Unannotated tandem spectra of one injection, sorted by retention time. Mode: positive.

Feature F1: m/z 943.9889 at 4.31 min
292.9595	70
320.2647	29
337.0999	100
460.2945	51
470.2004	93
502.9499	77
540.1876	52
559.7609	94
677.1042	46
704.9684	61
727.3516	36
775.1760	54
809.4606	32
902.0130	32
907.1369	72
941.4255	74

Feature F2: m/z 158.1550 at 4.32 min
102.0917	17
158.1535	100

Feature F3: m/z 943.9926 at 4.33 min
164.9236	7
298.9290	13
307.1284	14
319.1974	7
337.0431	17
337.0802	9
352.0395	7
365.1305	14
436.9634	11
465.7780	8
471.1465	7
523.0051	10
538.8478	10
553.0995	13
577.0237	6
717.0608	8
883.0608	6
943.9995	100

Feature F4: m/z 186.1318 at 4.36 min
108.1362	39
125.0607	23
147.0335	14
163.1148	66
170.0560	8
171.0854	20
180.9365	16
181.1261	16
181.1424	12
186.1329	100

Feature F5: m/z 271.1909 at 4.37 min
131.0993	4
167.9777	11
228.8731	9
237.0721	14
263.0755	9
271.1917	100

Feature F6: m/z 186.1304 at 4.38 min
113.9481	24
146.9307	20
163.1092	59
164.1051	20
164.1212	18
164.1726	5
165.0975	12
180.9726	18
181.1270	63
186.1323	100

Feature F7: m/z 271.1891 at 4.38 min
211.0512	13
211.0964	6
215.1130	10
217.1308	11
227.9603	4
233.0746	4
233.1344	3
252.1504	11
267.0457	5
271.1859	100

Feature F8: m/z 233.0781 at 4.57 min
105.0309	71
160.9979	43
179.1015	60
191.0732	63
196.9843	100
205.0806	73
214.1552	60

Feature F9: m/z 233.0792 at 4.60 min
99.9908	16
150.9695	13
160.9881	11
177.0524	15
191.9575	15
214.1460	12
229.1136	20
231.0999	12
233.0780	100

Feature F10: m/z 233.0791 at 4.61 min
87.0050	21
105.0323	12
191.0311	14
195.8812	13
197.0834	10
202.0708	11
229.9683	10
233.0809	100

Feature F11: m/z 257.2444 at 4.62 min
131.1064	27
186.0628	100
228.1140	86
237.9545	29
240.1158	66
251.0536	54

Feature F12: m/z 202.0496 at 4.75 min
147.0715	11
165.9729	7
202.0497	100

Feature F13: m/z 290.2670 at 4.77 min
122.0871	63
161.0116	78
203.0227	84
230.1367	44
231.0514	64
242.2418	100
249.2242	45

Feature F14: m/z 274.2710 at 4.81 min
233.1103	53
254.2526	44
272.2490	100

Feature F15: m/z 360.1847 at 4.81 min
105.0113	12
105.0235	15
163.0740	100
164.0494	6
164.0748	56
164.9020	5
165.0656	18
225.1199	9
319.1646	8
337.1887	9
341.2576	18
343.0806	12
343.1589	10
357.2456	9
358.3165	11

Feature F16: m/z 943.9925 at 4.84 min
261.0378	9
267.1527	11
276.7891	9
337.0951	10
338.1129	9
377.1992	14
429.1033	6
451.9585	5
468.9556	6
479.2277	14
631.0054	9
795.2679	9
812.9194	4
830.4780	10
878.9877	7
901.3441	6
906.9232	8
944.0045	100

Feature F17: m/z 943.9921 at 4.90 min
214.1165	8
288.0090	11
318.9536	10
333.0337	7
337.0747	8
392.0794	7
463.9008	4
546.1235	13
565.9586	10
631.1659	5
631.7261	4
663.0781	7
665.3435	9
692.9138	5
845.2867	10
871.1075	5
919.6418	6
943.9959	100

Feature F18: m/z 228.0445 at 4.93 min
97.0985	22
101.0538	13
150.0498	6
228.0443	100

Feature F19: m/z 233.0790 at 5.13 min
105.0392	20
121.0473	16
199.1250	21
213.9443	25
215.0205	17
233.0814	100

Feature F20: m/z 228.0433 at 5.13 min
133.1015	9
191.1534	21
211.1048	16
228.0451	100

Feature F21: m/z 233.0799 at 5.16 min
160.9834	11
163.0784	8
177.0876	11
197.0066	12
199.0848	13
211.1262	9
233.0819	100

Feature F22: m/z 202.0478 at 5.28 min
95.0739	17
135.0207	5
164.9211	16
178.9817	5
202.0488	100

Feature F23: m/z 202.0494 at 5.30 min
135.1111	20
165.0953	22
173.1272	22
178.9667	26
202.0489	100

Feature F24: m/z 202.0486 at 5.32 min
94.9386	13
135.0246	20
170.1098	19
183.0328	11
185.1100	3
202.0510	100

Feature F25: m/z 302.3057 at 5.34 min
106.0831	3
107.0720	4
111.0775	2
187.1397	4
205.0825	4
211.2082	5
257.0115	3
264.0433	2
287.0327	4
302.3013	100

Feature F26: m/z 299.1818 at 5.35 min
91.0496	12
123.1211	17
168.0657	15
204.9009	18
229.0801	12
239.1661	16
244.2215	12
253.1735	16
257.2527	15
277.0881	16
297.2527	16
299.1839	100

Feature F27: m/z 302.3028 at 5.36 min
258.2852	8
281.1000	13
284.2876	14
285.1736	10
299.1701	4
302.3042	100

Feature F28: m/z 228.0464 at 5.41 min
135.1037	17
158.9453	13
163.9431	15
193.1205	17
228.0428	100

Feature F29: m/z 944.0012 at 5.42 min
96.0483	14
117.0646	19
127.1195	17
165.1263	18
169.1023	14
274.8590	15
281.0243	16
375.0211	13
430.9244	20
525.7603	6
540.6218	8
585.3251	11
613.1324	10
683.0043	7
683.8627	9
879.4677	4
882.1806	8
943.9958	100

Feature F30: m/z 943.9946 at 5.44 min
179.1132	100
197.0968	55
209.1624	36
219.0286	81
224.1096	23
252.0867	69
271.0787	91
337.1196	53
391.0781	78
639.9519	67
643.2678	62
664.9432	80
756.0901	45
767.0524	41
768.9380	66
920.8936	53

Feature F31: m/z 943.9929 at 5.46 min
261.1550	11
337.0069	8
337.0911	8
365.1509	15
416.9101	10
492.7821	10
601.0223	6
631.0336	9
706.9706	7
749.3640	6
921.6282	5
924.9394	10
928.8777	4
943.9895	100

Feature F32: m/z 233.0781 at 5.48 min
105.0324	100
140.0655	51
156.0717	33
206.1175	72
215.0188	57

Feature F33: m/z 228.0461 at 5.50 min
109.1016	8
113.0399	12
171.1427	9
180.9293	6
207.0835	13
211.0845	10
228.0451	100

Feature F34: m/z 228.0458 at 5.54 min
90.9795	31
183.0306	5
228.0470	100

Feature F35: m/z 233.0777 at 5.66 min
170.0596	8
179.0613	3
179.1042	4
215.0105	12
216.0263	10
233.0760	100

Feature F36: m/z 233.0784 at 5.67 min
105.0354	100
194.0123	63

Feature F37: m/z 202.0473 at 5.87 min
161.8902	4
179.0041	20
183.9608	15
202.0466	100

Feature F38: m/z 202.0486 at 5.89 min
177.9542	12
202.0523	100

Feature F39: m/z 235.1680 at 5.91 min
179.0900	6
179.1105	9
180.1068	5
193.1100	10
195.1075	10
235.1678	100

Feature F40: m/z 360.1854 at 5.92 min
106.0191	19
163.0688	100
164.0785	15
300.1658	13
319.1381	5
341.0816	21
343.1636	10
358.2563	12

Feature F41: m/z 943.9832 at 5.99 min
277.0303	4
283.1615	7
337.0231	12
337.0915	9
340.1801	9
361.1289	6
380.1736	4
382.8278	9
726.7552	4
743.7964	5
770.0005	7
791.0544	8
815.0704	4
821.5530	7
844.1158	8
930.6509	4
931.9294	4
943.9843	100

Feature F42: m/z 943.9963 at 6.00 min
226.9491	16
254.8217	16
255.1715	17
327.1825	16
337.0387	12
337.1160	10
440.8929	12
469.0092	14
491.1256	25
610.4813	11
634.7822	16
679.7379	17
831.0627	10
846.9931	15
897.1033	16
909.0070	25
926.2064	12
943.9835	100

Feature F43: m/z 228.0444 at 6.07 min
141.9329	19
167.1102	79
193.1476	100
214.0814	79
214.9113	84

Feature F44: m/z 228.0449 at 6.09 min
103.9166	12
113.0295	7
160.9163	11
193.0903	13
204.9744	15
211.1790	12
228.0442	100

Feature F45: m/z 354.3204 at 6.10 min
79.0153	17
117.0681	16
129.0748	36
179.1062	17
183.9788	15
219.0568	21
231.1340	19
268.2515	24
295.2739	19
313.2533	18
313.2982	32
315.2752	16
331.2854	77
331.3068	100
332.2681	37
332.3105	61
333.2961	31
349.3129	51

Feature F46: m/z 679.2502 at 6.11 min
243.0850	3
250.1172	2
252.9857	2
336.2214	3
337.1010	53
337.1961	2
337.2761	2
338.1192	5
365.0244	3
365.1366	100
366.1362	29
367.2297	2
379.8809	2
391.0268	2

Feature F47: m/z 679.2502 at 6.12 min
149.0444	2
163.0773	2
177.0493	2
218.9039	2
259.1611	4
337.0085	6
337.1024	73
337.1517	3
337.1889	3
338.1018	15
365.0410	5
365.1361	100
365.2744	3
366.0899	8
366.1358	29
367.1498	10
425.9300	2

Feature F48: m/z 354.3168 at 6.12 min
89.0366	13
95.0094	13
113.0782	10
117.0639	13
117.0754	10
121.0321	10
187.0500	11
234.9921	9
285.2581	8
296.1399	8
313.1149	11
313.2523	8
314.2837	7
331.3029	56
336.3087	11
349.3102	8
352.0899	10
354.3177	100

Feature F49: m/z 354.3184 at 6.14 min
95.0089	12
117.0777	9
121.0657	12
131.0891	11
164.1129	11
174.1349	10
240.0470	9
293.2579	12
295.2209	12
295.2732	10
313.2879	35
314.2993	11
331.3021	100
332.1494	9
333.2795	10
349.2974	17
350.3350	12
354.3201	68

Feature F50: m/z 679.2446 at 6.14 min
269.1677	2
287.0036	3
328.7812	2
337.0232	3
337.1044	45
338.1104	6
339.0664	2
339.0971	3
365.0399	6
365.1360	100
366.0421	2
366.1358	28
368.1431	2

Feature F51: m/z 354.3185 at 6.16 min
117.0759	21
128.0912	9
131.0972	11
147.0559	12
187.1392	8
222.0354	8
229.2031	8
267.2283	6
313.2849	29
314.2726	8
315.2900	9
329.2841	7
331.3058	89
332.1099	11
332.3112	53
333.2888	7
349.3233	8
354.3175	100

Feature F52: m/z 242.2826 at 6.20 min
129.0722	100
183.1402	78
197.4514	22

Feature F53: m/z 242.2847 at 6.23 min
200.1986	68
209.1566	100

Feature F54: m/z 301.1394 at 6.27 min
82.0236	8
209.1940	7
223.2320	8
241.1182	6
255.1548	5
266.2665	5
282.1856	5
301.1360	100

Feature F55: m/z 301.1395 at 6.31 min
197.1118	97
248.9924	78
263.0319	71
263.8604	97
282.2305	62
282.9034	100
299.1875	73

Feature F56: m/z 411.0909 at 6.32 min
83.0191	56
97.0429	100
168.1868	19
226.0479	46
228.0312	61
332.1997	53
355.1875	46

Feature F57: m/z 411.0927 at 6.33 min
148.0197	3
177.0333	11
311.1064	14
313.1808	11
331.1560	9
337.1221	10
351.2122	5
399.0266	7
411.0969	100

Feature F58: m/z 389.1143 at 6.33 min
149.0268	20
169.0592	29
189.1668	19
190.0512	20
223.0640	100
225.0499	32
226.0256	29
226.9979	21
252.0776	21
281.0267	21
282.0537	19
283.0540	25
285.0127	34
297.0699	47
299.0590	43
300.0674	25
314.2791	23
387.3183	21

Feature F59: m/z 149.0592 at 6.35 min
105.0241	16
105.4161	4
149.0564	100

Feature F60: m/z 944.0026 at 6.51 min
105.0732	22
299.1795	7
337.0711	19
338.1178	19
341.8007	14
465.1895	27
496.7701	9
570.1090	14
614.9014	14
629.2427	5
685.1606	7
903.1671	12
944.0013	100

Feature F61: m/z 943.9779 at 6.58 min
244.8787	6
317.2138	8
320.9598	12
337.1041	15
346.0267	7
365.0880	8
398.9975	5
568.5755	4
602.7941	5
607.1512	4
617.8550	11
675.9938	5
699.0817	4
724.5694	12
789.4995	8
840.8744	11
867.2182	9
943.9849	100

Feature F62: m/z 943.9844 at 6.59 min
287.1847	12
337.1044	9
353.0654	6
473.2918	6
515.1752	8
519.1468	7
581.2127	8
634.3578	9
665.2070	8
768.6862	3
828.7993	4
839.0927	6
873.6313	6
879.8832	5
893.2344	10
901.0159	10
912.9597	7
943.9862	100

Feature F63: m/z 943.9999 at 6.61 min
253.0091	51
262.0423	91
305.1790	37
320.2089	59
326.7314	31
337.1057	50
338.0690	100
365.1009	54
365.8940	36
463.9908	51
502.5882	67
513.9525	49
613.2183	50
648.3947	70
673.4424	49
674.9646	41
774.1934	63
776.9294	56

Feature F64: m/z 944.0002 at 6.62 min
200.9457	100
281.1318	92
336.2005	69
337.0867	40
344.1568	73
575.4619	58
700.8848	42
831.3809	54

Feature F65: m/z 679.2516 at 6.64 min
260.9645	2
337.0610	12
337.1058	58
338.0977	9
364.8871	2
365.0488	3
365.1363	100
366.1403	23
367.1470	2

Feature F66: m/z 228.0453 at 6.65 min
103.0751	10
163.9469	9
228.0482	100

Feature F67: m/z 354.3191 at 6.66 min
77.0039	6
79.0238	7
89.0436	6
95.0174	11
96.9989	7
99.0632	7
113.0309	6
131.0725	6
131.0876	9
313.2889	26
314.2883	6
331.2360	10
331.3008	100
332.2917	26
333.0731	6
333.3031	16
349.2027	6
349.3259	10

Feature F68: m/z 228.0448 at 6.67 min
167.0635	16
167.1055	17
228.0452	100

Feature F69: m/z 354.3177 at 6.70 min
83.0831	9
95.0150	6
99.0631	11
113.0784	9
121.0695	7
131.0912	17
147.0826	5
158.9478	7
207.1830	6
313.2921	9
314.2974	15
331.2222	6
331.3017	100
332.3025	27
333.3049	8
349.3231	6
350.2888	5
354.3186	100

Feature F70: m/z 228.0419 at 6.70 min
80.9488	9
91.0545	12
109.0994	13
133.1051	9
149.0701	11
209.1978	9
228.0450	100

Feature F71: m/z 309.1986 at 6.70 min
105.0339	96
170.9584	43
181.1228	100
181.1498	94
224.1131	38
237.1196	60
267.0722	89

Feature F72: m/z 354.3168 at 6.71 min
89.0386	5
117.0691	7
131.0907	7
184.9935	5
223.0163	5
245.2217	5
251.2728	5
273.1595	6
285.2399	4
295.2948	4
313.2935	17
314.2859	11
329.3108	4
331.3017	100
332.2606	7
332.3088	26
333.2971	11
349.3063	6

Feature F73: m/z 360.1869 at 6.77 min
105.0389	18
163.0508	25
163.0751	100
164.0791	16
171.1312	11
301.1868	8
358.2884	25
358.3214	6
358.3611	24

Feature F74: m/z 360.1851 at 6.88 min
105.0336	13
132.0772	9
163.0769	100
164.0810	10
231.1114	7
285.0769	15
298.9534	4
343.1638	4
347.1575	9
358.3801	8

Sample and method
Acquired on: maXis
Run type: blank
Method: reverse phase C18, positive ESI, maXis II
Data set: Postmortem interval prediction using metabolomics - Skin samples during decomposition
